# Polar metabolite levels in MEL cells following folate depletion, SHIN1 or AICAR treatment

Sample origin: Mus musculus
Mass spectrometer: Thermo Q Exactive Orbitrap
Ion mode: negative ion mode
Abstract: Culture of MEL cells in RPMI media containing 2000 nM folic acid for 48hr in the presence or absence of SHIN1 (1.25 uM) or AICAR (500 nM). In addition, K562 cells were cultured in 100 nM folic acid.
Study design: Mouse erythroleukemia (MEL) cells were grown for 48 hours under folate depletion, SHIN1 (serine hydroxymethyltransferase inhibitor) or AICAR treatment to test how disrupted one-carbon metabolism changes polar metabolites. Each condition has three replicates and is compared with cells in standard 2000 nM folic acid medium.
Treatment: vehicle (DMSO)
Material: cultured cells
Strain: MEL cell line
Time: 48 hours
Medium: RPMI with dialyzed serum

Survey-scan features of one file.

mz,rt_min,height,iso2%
263.021,11.57,9.0e5,-
135.025,11.57,7.6e5,-
535.083,11.57,4.2e5,-
368.976,11.57,4.2e5,-
149.009,11.57,2.5e5,-
402.011,11.57,2.5e5,-
119.003,11.57,2.4e5,-
262.025,11.57,2.3e5,-
134.988,11.57,2.2e5,-
667.023,11.57,1.6e5,-
135.043,11.57,1.3e5,-
349.002,11.57,8.7e4,-
146.046,11.57,7.5e4,-
131.035,11.57,7.1e4,-
213.999,11.57,6.2e4,-
166.054,11.61,2.3e5,-
88.040,11.61,1.5e5,-
235.045,11.61,1.3e5,-
238.007,11.61,1.2e5,-
435.082,11.61,1.1e5,-
219.014,11.61,1.1e5,-
364.021,11.61,7.8e4,-
689.006,11.61,7.5e4,-
550.096,11.61,7.2e4,-
135.047,11.61,7.0e4,-
396.031,11.61,6.8e4,-
350.072,11.61,5.9e4,-
359.073,11.65,2.9e5,-
179.019,11.65,1.1e5,-
342.057,11.65,9.3e4,-
128.983,11.65,9.0e4,-
243.062,11.65,7.8e4,-
262.057,11.65,6.6e4,-
317.062,11.65,6.4e4,-
239.003,11.69,3.9e5,-
330.046,11.69,3.5e5,-
643.118,11.69,2.3e5,-
452.048,11.69,2.2e5,-
394.031,11.69,1.4e5,-
125.035,11.69,1.4e5,-
